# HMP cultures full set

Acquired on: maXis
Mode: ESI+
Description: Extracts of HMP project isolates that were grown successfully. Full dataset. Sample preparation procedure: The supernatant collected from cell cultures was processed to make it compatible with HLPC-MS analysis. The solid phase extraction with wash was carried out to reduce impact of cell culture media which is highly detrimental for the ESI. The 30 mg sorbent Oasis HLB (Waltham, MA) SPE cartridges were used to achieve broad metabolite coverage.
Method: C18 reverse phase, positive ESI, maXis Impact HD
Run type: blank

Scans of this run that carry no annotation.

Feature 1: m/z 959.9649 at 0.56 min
959.969/21
957.979/100
820.713/14
677.969/12
671.845/14
666.342/12
355.062/17
321.933/14
299.067/12
125.988/16

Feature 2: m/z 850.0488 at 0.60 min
850.046/8
809.003/21
808.000/100
761.466/5
675.986/15
523.954/7
319.932/6
245.934/15
226.920/6
212.908/5

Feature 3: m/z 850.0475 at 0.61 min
850.039/8
809.018/17
807.999/100
675.979/16
319.939/9
248.912/4
245.937/6
227.927/7
212.914/5
183.957/5

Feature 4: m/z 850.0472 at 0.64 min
850.049/10
809.001/12
807.998/100
675.982/9
655.991/4
543.965/4
245.939/8
229.920/5
210.924/5

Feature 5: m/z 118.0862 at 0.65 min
118.083/100
115.005/9
77.997/14

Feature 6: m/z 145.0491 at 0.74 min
145.047/100
142.986/20
131.058/14
128.041/12
127.038/29
124.051/12
122.020/51
110.014/19
99.045/69
84.960/17

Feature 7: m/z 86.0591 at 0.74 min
86.096/11
86.060/100
86.027/4

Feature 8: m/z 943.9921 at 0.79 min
943.990/100
940.991/4
707.775/4
570.359/3
498.488/4
399.041/3
355.376/4
346.347/3
274.002/6
247.932/4

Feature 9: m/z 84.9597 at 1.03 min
84.044/100

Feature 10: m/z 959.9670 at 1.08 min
957.992/100
957.942/28
825.998/9
789.972/8
360.015/9
225.048/10
186.877/7
168.978/7
167.052/7
83.022/7

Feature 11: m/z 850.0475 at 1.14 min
850.056/16
808.986/12
807.997/100
675.981/15
543.967/10
317.936/9
247.930/10
246.921/10
245.934/15
230.925/9

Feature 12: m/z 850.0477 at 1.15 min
808.998/16
807.998/100
675.982/10
388.978/6
248.913/7
246.924/7
245.936/10
243.944/7
227.925/8
175.988/11
